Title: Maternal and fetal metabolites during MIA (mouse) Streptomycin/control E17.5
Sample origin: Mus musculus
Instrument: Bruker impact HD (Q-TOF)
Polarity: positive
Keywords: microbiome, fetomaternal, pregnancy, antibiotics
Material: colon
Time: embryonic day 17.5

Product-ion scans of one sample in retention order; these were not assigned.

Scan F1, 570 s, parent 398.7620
[86.099]=298
[109.101]=99
[149.011]=115
[149.095]=118
[151.148]=99
[161.129]=103
[180.958]=210
[181.020]=99
[182.044]=107
[198.961]=111
[209.121]=95
[221.117]=103
[224.102]=103
[238.088]=103
[261.201]=99
[274.204]=103
[293.229]=111
[311.173]=103
[319.190]=221
[331.213]=344
[331.836]=107
[332.223]=141
[337.209]=1000
[338.221]=202
[339.223]=489
[340.189]=95
[342.181]=111
[355.217]=168
[357.241]=145
[378.764]=99
[389.737]=99
[391.968]=111
[398.764]=515

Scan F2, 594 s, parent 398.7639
[87.102]=84
[125.000]=87
[135.005]=72
[136.931]=72
[154.015]=70
[163.016]=99
[175.021]=70
[184.076]=206
[225.118]=67
[228.177]=75
[240.111]=67
[250.163]=133
[251.015]=174
[270.144]=87
[281.141]=151
[286.754]=78
[298.271]=70
[307.983]=64
[319.204]=159
[321.219]=70
[323.187]=64
[332.228]=130
[335.161]=128
[337.204]=1000
[338.210]=156
[339.227]=238
[340.223]=99
[341.127]=70
[343.189]=81
[349.369]=67
[353.355]=72
[355.215]=183
[357.227]=272
[381.304]=81
[386.300]=90
[398.764]=458

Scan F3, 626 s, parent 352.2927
[125.000]=37
[152.157]=23
[174.936]=27
[180.139]=23
[184.074]=1000
[185.076]=31
[209.208]=24
[247.231]=26
[256.264]=21
[264.182]=30
[264.270]=584
[265.271]=73
[325.211]=28
[331.294]=23
[332.295]=36
[343.253]=21
[343.290]=193
[343.788]=130
[344.233]=26
[344.290]=50
[350.305]=28

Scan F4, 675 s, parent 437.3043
[83.089]=61
[85.101]=44
[95.084]=36
[97.101]=52
[111.118]=123
[112.999]=280
[113.129]=27
[123.115]=28
[131.007]=36
[149.012]=30
[167.135]=27
[169.026]=1000
[170.035]=60
[179.185]=26
[181.030]=38
[185.022]=26
[195.208]=34
[198.980]=27
[210.075]=27
[229.003]=30
[248.204]=26
[249.257]=52
[256.262]=34
[267.270]=38
[313.165]=26
[325.311]=30
[337.204]=27
[349.182]=72
[367.201]=30
[404.273]=27
[411.760]=30
[421.267]=82
[434.355]=32
[434.799]=29
[435.282]=32
[437.305]=107

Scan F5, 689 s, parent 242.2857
[97.993]=85
[101.862]=40
[157.970]=57
[163.989]=85
[198.137]=74
[200.950]=60
[242.282]=1000

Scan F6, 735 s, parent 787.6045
[125.001]=42
[184.075]=1000
[185.077]=115
[783.573]=90
[784.576]=89
[785.582]=22
[787.607]=79

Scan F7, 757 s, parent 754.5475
[81.068]=28
[85.103]=22
[86.098]=59
[125.002]=28
[146.984]=213
[184.074]=1000
[185.077]=38
[337.273]=31
[339.292]=21
[359.260]=23
[361.278]=36
[549.493]=58
[551.509]=44
[571.476]=82
[572.483]=35
[573.487]=83
[574.498]=25
[609.503]=23
[610.504]=29
[611.546]=58
[613.558]=285
[614.556]=110
[615.558]=23
[695.465]=85
[696.475]=59
[697.476]=63
[698.488]=42
[750.537]=30
[751.483]=24
[751.540]=77
[752.501]=21
[752.557]=65
[754.544]=605

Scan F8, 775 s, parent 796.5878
[86.097]=24
[146.984]=27
[184.074]=1000
[185.078]=91
[186.079]=22
[233.178]=28
[358.314]=41
[587.535]=22
[649.518]=21
[652.546]=21
[655.567]=327
[656.572]=147
[657.585]=35
[733.510]=22
[735.507]=27
[747.483]=25
[782.550]=25
[792.585]=94
[793.492]=118
[793.591]=87
[794.501]=64
[794.608]=149
[796.583]=177

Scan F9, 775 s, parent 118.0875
[114.892]=30
[118.087]=1000

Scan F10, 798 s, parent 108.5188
[86.010]=230
[87.003]=1000
[96.010]=214
[97.015]=397
[97.954]=222
[98.014]=698
[100.013]=198

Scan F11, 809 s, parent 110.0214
[77.999]=54
[86.008]=23
[87.006]=1000
[88.007]=23
[96.010]=726
[97.009]=59
[98.015]=128
[99.015]=289
[105.016]=59
[107.020]=50
[110.021]=82

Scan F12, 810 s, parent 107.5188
[79.944]=146
[85.009]=204
[86.007]=1000
[90.905]=153
[93.021]=159
[95.009]=452
[96.006]=274
[98.016]=255
[104.021]=198
